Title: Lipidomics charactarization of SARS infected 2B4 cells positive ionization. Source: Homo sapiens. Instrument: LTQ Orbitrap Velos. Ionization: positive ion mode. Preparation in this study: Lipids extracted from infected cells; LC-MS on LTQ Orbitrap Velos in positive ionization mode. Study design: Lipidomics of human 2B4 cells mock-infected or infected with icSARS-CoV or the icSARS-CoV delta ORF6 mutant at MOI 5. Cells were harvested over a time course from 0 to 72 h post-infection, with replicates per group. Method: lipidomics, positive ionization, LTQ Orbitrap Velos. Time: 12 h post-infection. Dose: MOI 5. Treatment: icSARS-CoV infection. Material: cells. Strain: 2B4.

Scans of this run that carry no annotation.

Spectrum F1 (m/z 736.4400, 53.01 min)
184.0249:100 185.0051:23 186.0324:6 294.3252:6 321.9949:22 322.9702:6 361.3318:10 362.3727:35 379.3860:29 380.3665:81 611.6393:4 612.6429:4 718.7570:10 719.4268:48

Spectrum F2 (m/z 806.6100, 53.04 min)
184.0083:9 361.2430:16 392.2648:55 415.3038:28 418.2853:5 420.3120:7 421.3320:9 422.3102:6 446.3151:100 446.9196:5 665.6102:20 788.5940:23

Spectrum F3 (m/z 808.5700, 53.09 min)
184.0057:17 446.3297:5 447.3453:9 448.3450:4 616.6301:6 628.6160:100 629.2869:4 630.6460:11 646.6028:40 667.6135:5 749.5309:7

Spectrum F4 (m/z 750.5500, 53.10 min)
124.9990:4 184.0721:100 185.0758:24 186.0764:11

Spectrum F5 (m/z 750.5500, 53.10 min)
184.0182:40 185.0147:12 186.0678:4 359.2333:9 361.2612:18 364.2521:100 365.2228:7 387.2807:47 390.2651:72 392.2608:36 609.5089:15 732.5634:32

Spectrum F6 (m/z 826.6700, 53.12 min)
184.0033:33 184.9526:5 627.5721:100 685.6276:15 767.5693:8 783.5532:14 784.6232:4 808.6991:21

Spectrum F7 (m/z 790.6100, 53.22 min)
184.0021:37 184.9930:9 605.5673:100 649.5269:11

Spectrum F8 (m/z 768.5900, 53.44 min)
184.0079:19 377.2740:6 392.2753:15 627.5590:100 628.2357:5 709.5035:10

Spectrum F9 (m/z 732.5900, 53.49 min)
184.0345:67 339.2838:15 340.2795:23 341.2720:16 365.2582:4 392.2886:60 393.2870:100 394.2950:64 591.5872:65 714.6077:33

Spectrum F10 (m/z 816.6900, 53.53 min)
184.0260:100 185.0052:22 185.9995:12 631.5677:4 757.5532:6 797.7486:10 798.7214:15

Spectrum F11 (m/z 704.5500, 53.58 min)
184.0068:14 313.2347:19 364.2398:14 392.2722:100 686.5528:17

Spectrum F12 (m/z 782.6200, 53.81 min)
146.9809:7 184.0722:100 252.2670:14 264.2670:75 282.2775:6 393.3331:4 599.4976:4 602.5827:6

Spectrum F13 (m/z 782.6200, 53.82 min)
184.0238:15 390.2848:11 393.3108:5 420.3186:16 421.3254:28 422.3242:16 446.3285:6 590.6217:5 602.5929:100 604.6094:11 620.6257:45 641.5975:22 723.5091:22 764.6265:10

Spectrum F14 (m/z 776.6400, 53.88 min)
184.0316:100 184.9977:26 186.0227:7 385.2504:8 392.2876:22 652.6336:14 758.5482:4

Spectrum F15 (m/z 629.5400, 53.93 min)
201.1190:7 215.1261:8 295.2117:18 313.2406:55 341.2979:49 342.3040:29 343.3011:12 345.2768:10 369.2802:8 387.2834:71 389.3022:87 537.5126:5 611.5729:100 612.5858:6

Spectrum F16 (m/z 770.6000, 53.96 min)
184.0181:68 628.5928:4 629.5933:99 711.5836:100 727.5334:5 753.4301:8

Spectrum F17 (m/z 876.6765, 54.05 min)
184.0266:100 577.5377:24 603.6750:11 691.6812:14 734.7399:7 735.6829:68 745.6616:6 858.6558:4 859.7903:5

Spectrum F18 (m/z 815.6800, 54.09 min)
184.0132:100 185.0162:20 186.0707:6 630.5920:7 796.7198:5 797.7089:24

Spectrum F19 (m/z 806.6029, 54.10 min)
184.0084:7 387.2818:36 420.3091:100 446.3272:14 665.6077:10 788.6144:15

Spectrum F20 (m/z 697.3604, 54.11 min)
305.3284:15 323.2740:100 339.9774:22 641.4495:22 679.7122:29 680.3416:71

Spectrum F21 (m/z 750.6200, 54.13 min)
184.0517:100 185.0352:31 186.0320:11 359.2540:5 361.2637:9 364.2610:52 387.2944:23 390.2784:39 392.2831:17 609.5469:7 732.5734:16

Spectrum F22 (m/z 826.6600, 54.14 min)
184.0196:100 184.9644:11 627.5615:33 685.6403:6

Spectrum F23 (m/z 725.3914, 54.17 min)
333.3214:24 340.0027:20 351.3318:100 361.2485:17 362.2748:20 364.2519:65 365.2477:48 666.5006:12 707.6902:34 708.4130:50

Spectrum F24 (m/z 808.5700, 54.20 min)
184.0100:33 388.2572:6 420.3317:11 421.3256:18 422.3213:8 616.6225:6 628.6214:100 629.2689:4 630.6402:11 646.6326:42 667.6201:43 749.5389:17 790.6381:7

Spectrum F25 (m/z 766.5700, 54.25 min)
184.0135:50 378.2676:7 406.2974:12 526.3696:5 625.5500:100 707.5416:16 723.5104:4 748.5952:5 749.5180:4

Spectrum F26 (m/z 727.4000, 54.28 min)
333.3815:17 334.3372:9 335.4149:16 340.0254:9 341.1328:7 342.0833:8 351.3210:64 352.3394:35 353.3291:59 364.2566:18 365.2361:17 668.6475:15 709.1609:8 710.2696:100

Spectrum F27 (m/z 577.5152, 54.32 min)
137.0721:7 149.0509:8 151.1917:6 163.1974:6 237.1879:14 239.1655:51 247.1971:23 265.2114:100 313.3416:15 321.2410:33 341.2878:16 503.4971:20 521.4963:6 559.4995:10

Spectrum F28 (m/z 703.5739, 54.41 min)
184.0522:100 339.2787:8 340.2767:9 364.2526:36 365.2398:34 685.6003:26

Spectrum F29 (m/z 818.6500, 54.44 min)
183.9996:100 185.0085:18 186.0057:7 434.3445:8 633.5684:34 677.5968:8 759.5812:17 775.6368:4

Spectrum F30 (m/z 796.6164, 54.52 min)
184.0494:100 655.6412:93 736.7004:5 737.6081:99 738.6138:4 753.5933:8 779.5887:4

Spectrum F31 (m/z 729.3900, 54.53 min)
334.3608:10 335.3398:11 339.2885:9 340.2203:15 341.9445:10 351.3967:19 352.3968:32 353.3570:48 365.2776:9 390.2717:50 391.2853:54 392.2723:33 393.2635:28 712.1181:100

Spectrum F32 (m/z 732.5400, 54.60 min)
184.0101:100 340.2623:5 392.2565:10 393.2827:17 394.2753:10 591.5925:59 714.6172:5

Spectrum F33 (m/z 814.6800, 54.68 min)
184.0146:100 184.9876:11 629.5643:18 795.7086:5 796.7048:20

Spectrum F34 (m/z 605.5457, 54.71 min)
135.0795:3 165.0924:2 247.1576:7 249.2142:3 265.1911:35 266.1739:2 267.2164:14 321.2476:8 341.2783:4 531.5283:7 549.4691:4 586.6097:12 587.5908:29 605.5544:100

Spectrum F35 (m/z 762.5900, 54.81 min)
184.0077:100 184.9907:18 185.9960:7 577.5090:14

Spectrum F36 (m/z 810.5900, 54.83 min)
184.0188:68 184.9048:4 625.5767:11 627.5712:10 629.6460:8 630.6561:8 647.6432:4 648.7356:4 669.6517:20 750.6248:68 751.6045:100 792.8022:4

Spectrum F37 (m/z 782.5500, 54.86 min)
184.0112:53 363.2651:6 390.2886:8 391.3035:23 392.2673:62 393.3038:9 420.3242:30 421.3115:10 599.5168:16 602.6069:19 620.6194:8 641.5739:85 723.5253:100 764.6147:17

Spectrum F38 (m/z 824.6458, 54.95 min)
183.9932:68 625.5424:5 683.6447:100 764.6045:4 765.5712:5 824.6577:12

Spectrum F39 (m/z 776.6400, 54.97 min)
184.0024:98 185.0008:24 185.9893:9 385.2673:38 387.2839:7 390.2679:18 392.2776:100 577.5403:7 591.5798:17 633.5911:6 634.6428:11 635.6202:93 652.6253:10 758.5888:18

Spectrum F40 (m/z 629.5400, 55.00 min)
262.1996:20 263.2673:12 264.2200:16 271.2142:12 289.2343:8 313.2953:9 341.2978:100 342.2805:42 343.2738:25 345.2430:26 468.4169:9 610.6102:15 611.6196:73 612.6026:11

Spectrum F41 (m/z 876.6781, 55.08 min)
184.0362:81 577.5511:19 603.4788:5 691.7116:9 735.6724:100 859.8118:4 876.6782:25

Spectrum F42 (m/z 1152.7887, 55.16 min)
648.6735:27 972.8960:28 1134.7628:100 1135.4934:8

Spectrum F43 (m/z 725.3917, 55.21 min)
333.3274:26 340.0045:22 351.3441:100 364.2476:7 365.2570:6 708.2902:65

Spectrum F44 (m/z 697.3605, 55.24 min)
305.2968:13 323.2843:100 339.9687:24 573.5431:4 641.4706:18 678.6521:4 679.8300:37 680.4600:64

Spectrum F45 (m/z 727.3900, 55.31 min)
333.3756:18 334.4006:12 340.0290:16 341.9877:17 351.3286:100 352.4117:40 353.3976:53 364.3067:30 365.3071:26 586.6006:16 668.5253:39 671.4928:10 709.7572:45 710.4036:89

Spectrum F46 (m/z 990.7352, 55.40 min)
605.7075:9 628.1433:10 648.7725:12 666.7443:17 722.7501:16 826.8452:11 854.5830:21 855.7031:10 899.8535:15 909.8340:8 947.6906:13 972.8477:100 973.9852:44 974.6064:9

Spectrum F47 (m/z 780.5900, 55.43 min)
183.9978:11 361.2304:21 389.2723:38 392.2557:91 393.2580:9 394.2645:5 420.2713:100 420.9271:4 639.5595:43 655.6112:6 656.5990:4 721.4831:11 762.5926:29

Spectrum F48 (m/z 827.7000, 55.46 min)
183.9883:100 184.9932:4 628.5681:34 684.6391:6 685.6650:8 686.6308:62 809.7179:17

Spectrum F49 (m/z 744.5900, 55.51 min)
184.0423:100 339.3357:6 378.2883:9 392.2828:15 406.2950:26 420.3303:8 504.3575:8 603.5663:93 726.6078:9

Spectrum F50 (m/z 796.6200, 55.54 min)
184.0001:25 604.6417:5 616.6151:100 617.2955:5 618.6520:11 634.6201:44 655.5998:18 737.5594:13

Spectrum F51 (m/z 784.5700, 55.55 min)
183.9961:100 184.9671:5 392.2698:10 393.2649:12 394.2691:5 420.2994:6 421.3156:9 422.2949:5 600.5225:5 622.6354:7 643.6307:43 724.5463:29 725.5314:31 766.6439:8

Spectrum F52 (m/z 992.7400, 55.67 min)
605.4568:14 650.6691:12 668.7421:27 791.9771:20 856.7164:61 857.4471:13 907.6454:17 910.8644:19 956.8871:17 962.9918:30 964.2050:16 974.9928:31 975.8573:100 982.0483:16

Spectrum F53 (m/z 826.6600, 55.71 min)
184.0316:73 627.5706:61 683.6629:5 684.6842:11 685.6593:100

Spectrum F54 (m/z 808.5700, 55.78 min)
184.0152:80 389.2773:25 392.2648:100 417.3203:51 420.3024:71 421.3037:6 446.3255:22 625.5330:8 628.6331:28 646.6057:14 667.6132:66 749.5159:49 790.6558:30

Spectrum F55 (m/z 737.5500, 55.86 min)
146.9799:7 184.0719:100 185.0756:36 186.0766:24 207.9179:5 209.2081:5 211.0384:4 213.9768:4 555.3617:4 591.5439:4 698.1505:4

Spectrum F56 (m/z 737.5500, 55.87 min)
184.0088:59 185.1199:33 186.1123:22 263.3049:25 475.4182:17 591.5950:73 592.7469:12 601.5660:14 613.6490:100 614.6644:22 681.5079:14 702.6910:35 719.6049:45 720.5186:42

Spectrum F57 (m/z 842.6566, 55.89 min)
184.0079:100 657.6334:20 783.5591:11 825.5721:4

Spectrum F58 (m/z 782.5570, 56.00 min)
184.0274:56 363.2695:9 391.3300:12 392.2928:34 393.2884:6 420.3179:37 421.3288:4 599.5217:17 602.6107:10 620.6287:4 641.6133:32 723.5415:100 764.6330:11

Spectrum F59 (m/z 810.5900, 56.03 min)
184.0262:100 390.3274:8 420.3311:17 421.3361:24 422.3504:13 625.5706:14 627.5875:13 630.6779:72 632.6930:7 648.6797:35 669.6827:52 750.6313:25 751.5932:92 792.7151:12

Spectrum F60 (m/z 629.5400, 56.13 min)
264.2267:54 265.2334:16 267.2330:6 271.2188:10 289.2750:6 341.2723:100 342.2773:43 343.2885:25 345.2611:24 611.6104:10 612.5794:5

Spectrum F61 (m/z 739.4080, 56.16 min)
265.1853:6 339.9748:19 347.3482:30 365.3688:100 378.3477:10 379.2756:8 598.5393:4 603.5750:9 683.5839:5 722.2590:55

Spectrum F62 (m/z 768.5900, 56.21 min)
184.0242:23 627.5408:100 628.1996:5 709.5383:11

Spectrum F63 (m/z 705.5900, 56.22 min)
184.0220:100 185.0013:6 392.3363:5 393.2762:5 579.3962:18 687.6136:10

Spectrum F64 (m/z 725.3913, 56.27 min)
333.3048:24 339.9711:18 351.3145:100 361.2523:12 362.2264:13 364.2269:44 365.2297:36 666.5222:19 669.5176:9 707.7107:32 708.3949:48

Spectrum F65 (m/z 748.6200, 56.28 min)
184.0106:100 185.0088:6 364.2194:21 385.2559:8 607.5716:17

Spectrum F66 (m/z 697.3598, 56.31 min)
305.2850:17 311.3374:4 323.2964:92 323.9129:5 339.9967:24 573.5803:8 599.5387:5 641.5031:22 678.8403:8 680.2229:100

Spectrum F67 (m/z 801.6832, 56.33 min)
183.9992:100 184.9884:12 661.6400:8 759.5672:6 783.7108:4 784.7096:15

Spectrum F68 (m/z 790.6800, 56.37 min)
184.0311:100 185.0149:14 605.5887:80 649.5687:7 772.7885:8

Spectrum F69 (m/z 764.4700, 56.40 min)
184.0722:100 185.0763:20 186.0768:14 711.9088:4

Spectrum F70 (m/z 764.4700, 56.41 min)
184.0357:100 185.0375:26 186.0350:12 322.0129:18 378.2534:8 389.4233:10 390.3965:32 407.4512:27 408.4321:82 579.5226:6 623.5207:30 640.6408:19 746.7830:8 747.4688:32

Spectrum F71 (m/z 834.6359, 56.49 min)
184.0096:6 361.2314:14 474.3398:100 693.6426:5 816.6618:10

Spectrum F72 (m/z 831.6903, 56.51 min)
184.0247:100 184.9271:4 668.7158:5 669.7003:26 772.5330:6 773.5639:7 788.6571:5 813.7100:36

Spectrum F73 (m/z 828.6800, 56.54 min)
184.0180:100 184.9969:6 629.5729:21 666.6766:17 687.6570:13 769.5306:6 810.7335:6

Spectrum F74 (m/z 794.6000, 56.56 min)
183.9987:100 434.3131:6 523.4650:5 653.5702:80 670.6121:6 735.5457:23

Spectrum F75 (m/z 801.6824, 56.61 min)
184.0305:100 660.6368:12 783.7139:18

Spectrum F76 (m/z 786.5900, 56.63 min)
184.0222:100 624.6500:11 645.6401:13

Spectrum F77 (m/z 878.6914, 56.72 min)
184.0069:100 577.5717:4 592.5280:5 737.7600:13 878.6910:29

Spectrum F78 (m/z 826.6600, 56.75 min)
184.0242:72 627.5599:92 685.6228:100 686.2348:5 766.6405:10 767.5904:7

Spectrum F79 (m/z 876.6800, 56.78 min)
184.0038:100 577.5428:25 603.6012:12 691.6752:7 735.7246:13 817.6031:6 859.8291:6

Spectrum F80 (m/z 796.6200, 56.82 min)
183.9953:100 184.8912:5 392.2839:4 434.3348:4 459.2426:5 523.4908:7 616.6123:21 634.6374:9 655.5976:70 737.5640:60 753.5391:6

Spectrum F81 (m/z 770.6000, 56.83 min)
184.0091:91 184.9373:6 392.2556:5 627.6017:6 628.5892:7 629.5812:100 711.5551:44 727.4890:9 752.5870:5 753.5761:4

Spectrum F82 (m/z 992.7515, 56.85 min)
650.7427:7 668.7576:100 830.6915:42 856.5733:11 903.5922:4 907.7280:7 924.4690:5 932.7138:5 974.7272:13 975.6691:15

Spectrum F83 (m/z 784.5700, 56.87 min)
183.9983:56 339.2645:11 364.2025:13 390.2651:100 392.2482:62 393.2859:23 395.3168:30 421.3148:8 446.3301:59 474.3383:14 643.5970:17 724.5466:14 725.5230:25 766.6335:33

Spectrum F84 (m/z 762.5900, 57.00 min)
184.0163:100 185.0190:20 186.0041:6 577.5352:17 621.6064:7

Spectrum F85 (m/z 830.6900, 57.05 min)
184.0087:100 184.9899:19 186.0345:5 631.6959:4 668.6465:20 689.7283:14 771.5709:14 787.5952:15 812.6823:37

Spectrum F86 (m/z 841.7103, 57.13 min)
183.9928:100 339.9992:6 656.6015:14 717.7115:5 823.7551:32

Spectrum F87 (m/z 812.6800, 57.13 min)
184.0720:97 185.0757:5 207.9966:7 252.2666:19 253.2700:17 264.2667:100 265.2701:89 266.2730:23 282.2772:9 283.2804:7 631.6162:5 632.6214:15 634.6368:8

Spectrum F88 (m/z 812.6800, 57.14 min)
184.0161:5 619.6915:5 620.6984:6 627.6066:7 630.6854:23 631.6926:90 632.6636:100 633.6517:10 634.6535:10 648.6991:10 649.6772:41 650.6575:44

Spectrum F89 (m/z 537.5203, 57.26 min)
141.0513:8 155.0894:9 169.1182:8 225.1712:20 239.1252:6 263.2025:11 281.1981:55 282.0676:15 297.2037:11 504.0687:27 505.0910:6 520.0752:100 521.1006:24 537.5228:23

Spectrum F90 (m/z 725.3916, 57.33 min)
333.3039:23 339.9520:19 351.3215:100 361.2361:14 362.2522:17 364.2311:60 365.2308:48 666.5825:23 669.5128:8 707.7026:37 708.4054:44

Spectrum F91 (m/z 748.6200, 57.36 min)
184.0085:100 184.9729:5 364.2380:34 385.2635:13 607.5694:16 730.5317:6
